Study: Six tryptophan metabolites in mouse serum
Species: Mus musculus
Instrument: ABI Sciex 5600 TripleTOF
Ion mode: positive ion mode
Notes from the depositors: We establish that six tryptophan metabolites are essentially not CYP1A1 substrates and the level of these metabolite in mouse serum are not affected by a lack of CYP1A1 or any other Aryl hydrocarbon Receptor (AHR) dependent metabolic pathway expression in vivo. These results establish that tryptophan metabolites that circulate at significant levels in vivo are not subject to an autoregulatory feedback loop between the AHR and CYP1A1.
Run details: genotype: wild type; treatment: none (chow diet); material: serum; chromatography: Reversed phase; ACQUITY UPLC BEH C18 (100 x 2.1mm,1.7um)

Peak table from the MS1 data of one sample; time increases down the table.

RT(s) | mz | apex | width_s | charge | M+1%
236 | 326.208 | 2.0e2 | 28 | - | -
236 | 149.059 | 1.2e2 | 16 | - | -
238 | 529.275 | 1.5e3 | 8 | - | -
238 | 199.096 | 1.1e3 | 10 | - | -
238 | 275.110 | 5.1e2 | 13 | - | -
238 | 284.206 | 5.1e2 | 10 | - | -
238 | 229.154 | 2.7e2 | 21 | - | -
238 | 163.075 | 2.6e2 | 10 | - | -
238 | 135.080 | 2.2e2 | 10 | - | -
238 | 68.993 | 1.9e2 | 44 | - | -
238 | 160.075 | 1.8e2 | 16 | - | -
241 | 313.661 | 9.1e1 | 10 | - | -
241 | 171.099 | 5.9e1 | 21 | - | -
244 | 180.062 | 1.9e2 | 16 | - | -
244 | 234.946 | 9.6e1 | 31 | - | -
244 | 341.091 | 8.4e1 | 21 | - | -
244 | 210.923 | 7.0e1 | 23 | - | -
244 | 361.233 | 5.4e1 | 13 | - | -
244 | 60.044 | 4.3e1 | 31 | - | -
246 | 149.075 | 5.1e2 | 8 | - | -
246 | 225.073 | 4.8e2 | 10 | - | -
246 | 139.074 | 2.0e2 | 16 | - | -
249 | 283.126 | 4.8e2 | 10 | - | -
249 | 192.067 | 4.5e2 | 13 | - | -
249 | 190.049 | 3.8e2 | 10 | - | -
249 | 146.061 | 2.6e2 | 16 | - | -
249 | 236.941 | 2.1e2 | 23 | - | -
249 | 136.921 | 7.4e1 | 34 | - | -
249 | 113.059 | 6.9e1 | 18 | - | -
251 | 132.102 | 7.7e1 | 23 | - | -
254 | 258.018 | 1.4e3 | 13 | - | -
254 | 141.090 | 1.0e3 | 18 | - | -
254 | 95.085 | 6.6e2 | 18 | - | -
254 | 140.068 | 5.1e2 | 21 | - | -
254 | 249.070 | 5.0e2 | 10 | - | -
254 | 452.207 | 2.6e2 | 16 | - | -
254 | 225.043 | 2.3e2 | 16 | - | -
254 | 613.157 | 2.0e2 | 18 | - | -
254 | 249.184 | 1.6e2 | 21 | - | -
254 | 338.133 | 9.0e1 | 16 | - | -
257 | 137.059 | 2.1e3 | 8 | - | -
257 | 155.070 | 1.7e3 | 8 | - | -
257 | 109.064 | 4.6e2 | 13 | - | -
257 | 114.091 | 3.3e2 | 16 | - | -
257 | 81.069 | 2.6e2 | 18 | - | -
257 | 114.970 | 1.9e2 | 21 | - | -
257 | 372.102 | 1.7e2 | 21 | - | -
257 | 204.123 | 1.7e2 | 8 | - | -
257 | 310.113 | 1.6e2 | 18 | - | -
257 | 133.927 | 1.3e2 | 21 | - | -
257 | 119.086 | 1.1e2 | 28 | - | -
257 | 159.963 | 9.7e1 | 104 | - | -
259 | 257.145 | 1.8e2 | 23 | - | -
259 | 285.098 | 1.1e2 | 23 | - | -
259 | 98.961 | 7.2e1 | 80 | - | -
262 | 285.029 | 7.0e2 | 5 | - | -
262 | 201.109 | 5.3e2 | 8 | - | -
262 | 449.113 | 2.5e2 | 16 | - | -
262 | 55.011 | 1.3e2 | 36 | - | -
262 | 62.866 | 1.1e2 | 23 | - | -
262 | 77.342 | 9.5e1 | 21 | - | -
262 | 389.139 | 7.2e1 | 28 | - | -
264 | 155.106 | 2.8e2 | 13 | - | -
267 | 185.079 | 2.8e2 | 10 | - | -
267 | 181.084 | 2.2e2 | 18 | - | -
267 | 434.151 | 1.2e2 | 16 | - | -
269 | 365.083 | 1.4e3 | 10 | - | -
269 | 211.094 | 9.0e2 | 10 | - | -
269 | 153.091 | 6.3e2 | 10 | - | -
269 | 171.101 | 1.8e2 | 13 | - | -
269 | 121.064 | 1.5e2 | 13 | - | -
272 | 166.086 | 1.3e2 | 18 | - | -
272 | 120.081 | 1.0e2 | 21 | - | -
272 | 492.198 | 9.4e1 | 16 | - | -
272 | 285.101 | 9.2e1 | 16 | - | -
272 | 154.965 | 6.2e1 | 23 | - | -
275 | 385.613 | 8.5e1 | 23 | - | -
277 | 122.963 | 2.7e2 | 163 | - | -
277 | 325.092 | 2.3e2 | 10 | - | -
277 | 307.581 | 1.3e2 | 13 | - | -
277 | 223.099 | 9.4e1 | 10 | - | -
277 | 156.964 | 7.6e1 | 18 | - | -
277 | 177.947 | 7.0e1 | 21 | - | -
280 | 186.957 | 1.9e2 | 49 | - | -
280 | 195.913 | 1.8e2 | 36 | - | -
280 | 318.984 | 1.5e2 | 8 | - | -
280 | 210.923 | 1.2e2 | 16 | - | -
280 | 134.080 | 1.0e2 | 49 | - | -
280 | 171.098 | 9.6e1 | 16 | - | -
282 | 143.958 | 9.8e1 | 44 | - | -
282 | 234.946 | 6.9e1 | 18 | - | -
285 | 318.153 | 2.3e2 | 28 | - | -
288 | 203.051 | 7.1e2 | 10 | - | -
288 | 137.095 | 1.5e2 | 21 | - | -
290 | 257.980 | 4.5e2 | 16 | - | -
290 | 132.043 | 1.7e2 | 18 | - | -
290 | 133.051 | 1.2e2 | 16 | - | -
290 | 390.142 | 1.1e2 | 21 | - | -
290 | 327.079 | 9.4e1 | 21 | - | -
293 | 253.104 | 1.6e3 | 8 | 1 | 13
